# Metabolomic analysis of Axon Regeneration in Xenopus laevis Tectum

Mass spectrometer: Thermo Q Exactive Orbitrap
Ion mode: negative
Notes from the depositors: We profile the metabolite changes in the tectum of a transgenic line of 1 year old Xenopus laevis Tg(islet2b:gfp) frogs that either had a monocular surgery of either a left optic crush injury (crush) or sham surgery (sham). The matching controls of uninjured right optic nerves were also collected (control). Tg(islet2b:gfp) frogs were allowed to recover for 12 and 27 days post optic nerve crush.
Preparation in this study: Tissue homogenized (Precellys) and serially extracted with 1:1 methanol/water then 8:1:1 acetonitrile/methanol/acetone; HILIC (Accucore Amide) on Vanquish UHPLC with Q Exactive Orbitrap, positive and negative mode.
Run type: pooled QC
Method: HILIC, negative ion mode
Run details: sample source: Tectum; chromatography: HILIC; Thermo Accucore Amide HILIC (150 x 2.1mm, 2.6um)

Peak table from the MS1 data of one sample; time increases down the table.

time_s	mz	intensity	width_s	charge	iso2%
471	194.988	2.7e3	9	-	-
471	169.873	2.6e3	8	-	-
471	332.922	2.6e3	27	-	-
471	96.959	2.6e3	6	-	-
471	286.081	2.6e3	9	-	-
471	230.900	2.5e3	11	-	-
471	138.859	2.1e3	8	-	-
471	128.877	2.1e3	8	-	-
471	232.935	2.0e3	8	-	-
471	118.930	1.9e3	6	-	-
471	171.870	1.8e3	6	-	-
471	164.927	1.7e3	8	-	-
471	187.860	1.7e3	6	-	-
471	184.886	1.6e3	11	-	-
471	421.227	1.6e3	6	-	-
471	218.874	1.6e3	9	-	-
471	114.989	1.5e3	25	-	-
471	174.864	1.5e3	20	-	-
471	214.135	1.5e3	14	-	-
471	135.970	1.5e3	24	-	-
471	238.858	1.3e3	11	-	-
471	452.923	1.3e3	19	-	-
471	228.994	1.3e3	16	-	-
471	220.871	1.3e3	24	-	-
471	105.959	1.3e3	8	-	-
471	140.985	1.3e3	17	-	-
471	203.947	1.3e3	11	-	-
471	235.926	1.3e3	8	-	-
471	308.917	1.2e3	8	-	-
471	186.883	1.2e3	27	-	-
471	159.844	1.1e3	25	-	-
471	310.931	1.1e3	17	-	-
471	189.857	1.1e3	16	-	-
471	286.862	1.0e3	11	-	-
471	197.963	1.0e3	24	-	-
471	200.119	9.7e2	38	-	-
471	120.927	9.3e2	8	-	-
471	442.894	8.3e2	22	-	-
471	306.846	8.1e2	16	-	-
471	142.909	8.0e2	24	-	-
